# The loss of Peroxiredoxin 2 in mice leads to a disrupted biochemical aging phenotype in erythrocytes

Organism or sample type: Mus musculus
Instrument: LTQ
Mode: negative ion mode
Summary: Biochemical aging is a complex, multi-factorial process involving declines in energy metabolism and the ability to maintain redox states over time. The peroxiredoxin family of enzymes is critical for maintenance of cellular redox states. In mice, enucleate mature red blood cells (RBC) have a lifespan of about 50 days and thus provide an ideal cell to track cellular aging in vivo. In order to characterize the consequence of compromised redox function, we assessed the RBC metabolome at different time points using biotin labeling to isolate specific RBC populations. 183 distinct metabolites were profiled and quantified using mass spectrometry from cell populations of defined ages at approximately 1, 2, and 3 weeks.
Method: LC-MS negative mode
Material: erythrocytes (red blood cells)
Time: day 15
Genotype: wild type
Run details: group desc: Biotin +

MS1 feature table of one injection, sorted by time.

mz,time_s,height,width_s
488.4,286,1.5e3,5
601.7,286,1.4e3,3
495.8,286,1.4e3,4
613.4,286,1.4e3,4
380.4,286,1.3e3,4
500.3,286,2.4e3,4
442.7,286,2.2e3,5
404.1,286,2.0e3,4
368.4,286,1.8e3,4
409.1,286,1.8e3,2
386.2,286,1.6e3,3
347.5,286,1.6e3,4
639.3,286,1.4e3,2
356.7,287,6.9e3,16
525.1,287,2.2e3,2
452.7,287,2.2e3,5
454.7,287,1.7e3,3
836.6,287,1.4e3,2
369.4,287,1.4e3,3
685.0,287,1.3e3,2
464.6,287,1.3e3,8
424.2,287,5.7e3,2
326.7,287,3.7e3,4
437.0,287,2.9e3,6
484.7,287,2.3e3,13
355.6,287,2.2e3,3
471.6,287,1.7e3,3
534.6,287,1.3e3,4
252.2,288,3.8e3,3
859.0,288,2.7e3,4
354.6,288,2.1e3,8
522.9,288,2.0e3,10
623.8,288,2.0e3,2
339.4,288,1.9e3,2
480.8,288,1.6e3,3
497.1,288,1.4e3,4
451.4,288,1.3e3,4
260.2,288,1.8e3,7
540.2,288,1.5e3,4
324.6,288,1.3e3,3
381.8,288,3.9e3,3
441.7,288,2.9e3,4
434.3,288,2.3e3,4
443.9,288,1.9e3,4
662.3,288,1.8e3,4
522.0,288,1.8e3,10
499.1,288,1.8e3,5
577.6,288,1.5e3,3
712.6,288,1.5e3,6
670.2,288,1.4e3,5
607.5,288,1.3e3,11
380.0,289,5.0e3,3
400.3,289,2.7e3,4
343.0,289,2.6e3,11
302.2,289,2.2e3,5
432.9,289,1.9e3,4
513.8,289,1.6e3,4
575.5,289,1.6e3,10
405.0,289,1.4e3,4
564.5,289,1.3e3,4
543.1,289,1.3e3,11
418.1,289,4.1e3,8
268.4,289,3.6e3,6
341.1,289,3.4e3,2
456.6,289,2.9e3,2
442.9,289,2.7e3,3
416.9,289,2.7e3,3
419.5,289,2.3e3,6
716.8,289,2.3e3,2
449.4,289,2.1e3,2
455.5,289,1.9e3,2
412.7,289,1.9e3,5
450.9,289,1.5e3,3
410.5,289,1.4e3,4
287.7,289,1.3e3,4
482.0,289,1.3e3,4
694.4,289,1.3e3,2
576.0,289,1.3e3,4
228.4,290,1.1e4,7
316.6,290,5.5e3,15
370.5,290,2.8e3,7
463.5,290,2.1e3,4
457.7,290,1.8e3,2
548.7,290,1.7e3,4
568.6,290,1.6e3,4
617.6,290,1.6e3,4
872.9,290,1.4e3,3
530.5,290,1.3e3,3
272.8,290,2.8e3,5
502.1,290,2.2e3,7
394.6,290,2.0e3,6
492.3,290,1.8e3,6
716.4,290,1.7e3,4
791.6,290,1.6e3,5
631.4,290,1.4e3,5
266.4,291,5.3e3,2
418.8,291,4.1e3,3
329.0,291,3.3e3,4
385.0,291,2.8e3,5
458.6,291,2.1e3,3
554.2,291,1.9e3,3
503.4,291,1.9e3,2
468.9,291,1.7e3,7
304.3,291,1.3e3,5
681.9,291,1.3e3,3
643.5,291,1.3e3,5
345.5,291,1.1e4,2
344.4,291,9.3e3,2
343.4,291,7.5e3,1
238.1,291,7.0e3,3
342.5,291,6.2e3,3
473.8,291,2.6e3,6
409.6,291,1.9e3,4
246.2,291,1.6e3,13
506.9,291,1.6e3,4
546.2,291,1.5e3,7
433.2,291,1.5e3,4
429.8,291,1.4e3,8
414.0,291,1.3e3,4
708.1,291,1.3e3,4
372.3,292,4.1e3,5
340.3,292,3.6e3,5
309.2,292,3.5e3,9
572.4,292,3.2e3,2
331.2,292,2.9e3,3
338.5,292,2.6e3,7
140.3,292,2.6e3,13
370.2,292,2.3e3,2
432.4,292,2.2e3,6
337.3,292,2.1e3,2
509.9,292,1.8e3,4
494.8,292,1.5e3,5
747.6,292,1.5e3,4
574.4,292,1.4e3,4
695.5,292,1.3e3,4
598.2,292,1.3e3,2
578.5,292,1.3e3,5
373.1,292,4.6e3,2
335.5,292,3.0e3,2
429.4,292,2.4e3,4
366.4,292,1.5e3,6
367.8,292,1.4e3,3
481.4,292,1.3e3,5
634.1,292,1.3e3,6
516.3,292,5.4e3,2
296.4,292,3.3e3,10
352.5,292,2.3e3,6
376.5,292,2.1e3,3
492.7,292,2.1e3,2
365.4,292,2.0e3,8
455.7,292,1.7e3,5
434.7,292,1.5e3,3
606.8,292,1.5e3,3
604.3,292,1.4e3,7
833.2,292,1.4e3,2
398.7,293,3.4e3,2
518.4,293,1.9e3,4
426.2,293,1.8e3,6
476.6,293,1.5e3,7
519.5,293,1.4e3,2
453.5,293,1.3e3,6
392.5,293,3.1e3,9
417.3,293,2.2e3,5
354.3,293,2.0e3,3
513.5,293,1.9e3,3
679.8,293,1.7e3,3
368.3,293,1.5e3,3
276.1,293,1.3e3,7
450.3,293,1.3e3,5
436.5,294,2.7e3,5
326.4,294,4.4e3,5
286.3,294,4.3e3,2
329.7,294,4.3e3,8
342.7,294,3.6e3,4
370.9,294,3.3e3,5
273.2,294,3.2e3,10
406.8,294,2.0e3,12
546.7,294,1.9e3,4
537.0,294,1.6e3,4
664.3,294,1.5e3,3
355.1,295,6.7e3,2
206.2,295,6.2e3,3
700.9,295,4.9e3,4
221.2,295,4.8e3,2
373.6,295,4.6e3,2
502.5,295,4.6e3,3
387.5,295,4.1e3,2
471.1,295,4.0e3,3
491.1,295,4.0e3,2
456.6,295,3.7e3,3
765.9,295,3.6e3,2
604.9,295,3.1e3,4
693.7,295,2.9e3,1
648.4,295,2.5e3,2
428.6,295,2.4e3,5
395.8,295,2.3e3,8
488.6,295,2.1e3,3
451.4,295,2.0e3,2
523.1,295,2.0e3,4
389.7,295,1.9e3,4
419.2,295,1.7e3,3
691.2,295,1.5e3,4
360.5,295,1.4e3,2
666.0,295,1.4e3,3
252.0,295,1.2e4,3
303.1,295,1.1e4,2
287.2,295,6.7e3,3
332.4,295,6.5e3,2
142.4,295,6.4e3,2
400.9,295,6.1e3,3
437.6,295,4.9e3,2
446.2,295,4.6e3,3
379.0,295,4.5e3,3
442.1,295,3.8e3,2
490.2,295,3.8e3,3
475.2,295,3.7e3,3
337.8,295,3.0e3,2
421.6,295,2.9e3,2
434.3,295,2.4e3,3
568.4,295,2.4e3,3
667.5,295,2.4e3,2
393.7,295,2.4e3,6
562.1,295,2.1e3,2
498.6,295,2.0e3,8
628.7,295,1.8e3,4
640.4,295,1.6e3,3
687.8,295,1.5e3,3
962.7,295,1.5e3,4
685.4,295,1.1e4,2
266.6,295,1.0e4,2
280.3,295,8.4e3,2
210.1,295,5.5e3,3
442.9,295,5.2e3,4
542.4,295,4.1e3,2
509.1,295,4.1e3,3
224.3,295,4.0e3,2
286.8,295,3.7e3,4
481.7,295,3.4e3,3
444.7,295,3.4e3,3
732.6,295,3.3e3,2
323.4,295,3.0e3,7
518.0,295,2.9e3,4
553.6,295,2.6e3,3
549.9,295,2.6e3,3
560.0,295,2.5e3,4
630.3,295,2.3e3,5
445.5,295,2.3e3,3
495.4,295,2.3e3,4
820.4,295,2.2e3,2
762.2,295,2.1e3,2
452.5,295,2.1e3,7
405.3,295,1.9e3,2
389.2,295,1.9e3,3
384.1,295,1.8e3,3
468.1,295,1.7e3,3
424.2,295,1.7e3,2
453.7,295,1.6e3,4
473.0,295,1.6e3,4
580.4,295,1.5e3,3
526.3,295,1.5e3,4
747.3,295,1.3e3,5
242.5,296,8.4e3,5
234.1,296,4.2e3,3
476.1,296,3.3e3,3
412.7,296,2.2e3,5
486.3,296,2.1e3,2
446.8,296,1.6e3,7
684.1,296,1.5e3,4
759.3,296,1.5e3,5
459.7,296,1.4e3,2
216.9,296,3.4e3,4
292.2,296,2.7e3,3
427.3,296,2.1e3,5
670.9,296,1.9e3,4
385.2,297,4.1e3,2
464.6,297,3.4e3,3
354.7,297,2.6e3,3
349.0,297,2.2e3,4
555.2,297,1.9e3,6
449.5,297,1.7e3,3
360.1,297,8.8e3,2
440.3,297,4.6e3,5
247.1,297,3.1e3,6
294.2,297,2.3e3,6
503.4,297,1.3e3,5
824.5,297,1.6e3,3
488.1,297,1.4e3,3
322.4,297,1.3e3,2
357.0,298,4.8e3,9
404.2,298,3.2e3,2
527.1,298,1.9e3,3
419.4,298,1.9e3,7
353.4,298,1.8e3,2
436.8,298,1.6e3,3
666.4,298,1.3e3,4
751.6,298,1.3e3,6
872.7,298,1.3e3,3
480.3,298,5.1e3,2
365.3,298,2.2e3,4
484.7,298,2.0e3,4
859.2,298,1.5e3,2
559.3,298,1.5e3,4
561.4,298,1.4e3,2
400.5,299,6.3e3,6
456.3,299,3.7e3,3
432.1,299,2.3e3,1
376.4,299,2.1e3,2
501.2,299,1.7e3,3
529.4,299,1.6e3,5
605.9,299,1.4e3,2
399.2,299,7.2e3,3
401.3,299,4.2e3,5
363.7,299,2.9e3,3
375.2,299,1.6e3,2
886.3,299,1.3e3,4
301.2,300,8.3e3,3
396.3,300,2.7e3,4
374.7,300,2.4e3,4
511.1,300,2.0e3,4
336.6,300,2.0e3,3
420.5,300,1.6e3,5
391.9,300,1.6e3,5
497.4,300,1.6e3,3
228.3,300,9.3e3,7
449.2,300,7.3e3,3
389.0,300,2.5e3,5
659.3,300,2.0e3,3
359.3,300,1.8e3,3
795.2,300,1.7e3,6
821.1,300,1.3e3,2
371.4,301,3.2e3,3
351.3,301,2.2e3,7
808.2,301,2.0e3,3
659.0,301,1.3e3,3
337.5,301,1.3e3,4
441.5,301,1.3e3,3
266.4,301,8.7e3,2
504.2,301,7.0e3,2
268.5,301,4.5e3,3
421.5,301,1.9e3,3
354.4,301,1.4e3,4
292.4,301,2.2e3,2
248.2,302,2.7e3,3
410.4,302,2.1e3,12
520.4,302,1.9e3,3
524.7,302,1.8e3,6
429.8,302,1.6e3,5
308.2,302,1.5e3,9
375.7,302,2.0e3,5
473.6,302,2.0e3,3
848.3,302,1.9e3,2
477.4,302,1.5e3,3
734.7,302,1.3e3,4
344.1,303,4.0e3,3
649.2,303,3.0e3,3
374.0,303,2.4e3,3
442.6,303,2.2e3,3
462.9,303,1.9e3,2
350.4,303,1.7e3,3
481.1,303,1.7e3,3
459.1,303,1.5e3,5
212.2,303,7.8e3,3
294.3,303,4.7e3,4
412.4,303,4.0e3,4
358.0,303,2.2e3,2
393.2,303,1.9e3,2
398.3,303,1.8e3,5
276.1,303,1.7e3,4
439.9,304,3.1e3,5
830.3,304,2.5e3,2
337.1,304,2.4e3,4
876.6,304,1.8e3,3
442.0,304,1.6e3,4
470.6,304,1.3e3,3
449.3,304,6.3e3,2
383.1,304,4.1e3,4
420.2,304,3.3e3,2
359.8,304,2.2e3,3
510.2,304,2.2e3,3
511.7,304,1.9e3,3
288.9,304,1.8e3,3
360.3,304,1.8e3,5
531.1,304,1.8e3,1
584.4,304,1.8e3,3
809.7,304,1.7e3,3
736.3,304,1.7e3,6
596.8,304,1.7e3,2
583.3,304,1.6e3,3
545.3,304,1.4e3,5
570.1,304,1.3e3,8
312.4,304,8.2e3,2
240.1,304,3.1e3,2
634.1,304,3.1e3,2
763.2,304,2.3e3,5
544.4,304,2.3e3,4
357.7,304,2.3e3,2
460.3,304,2.1e3,5
444.8,304,1.9e3,5
700.0,304,1.6e3,3
714.3,304,1.6e3,3
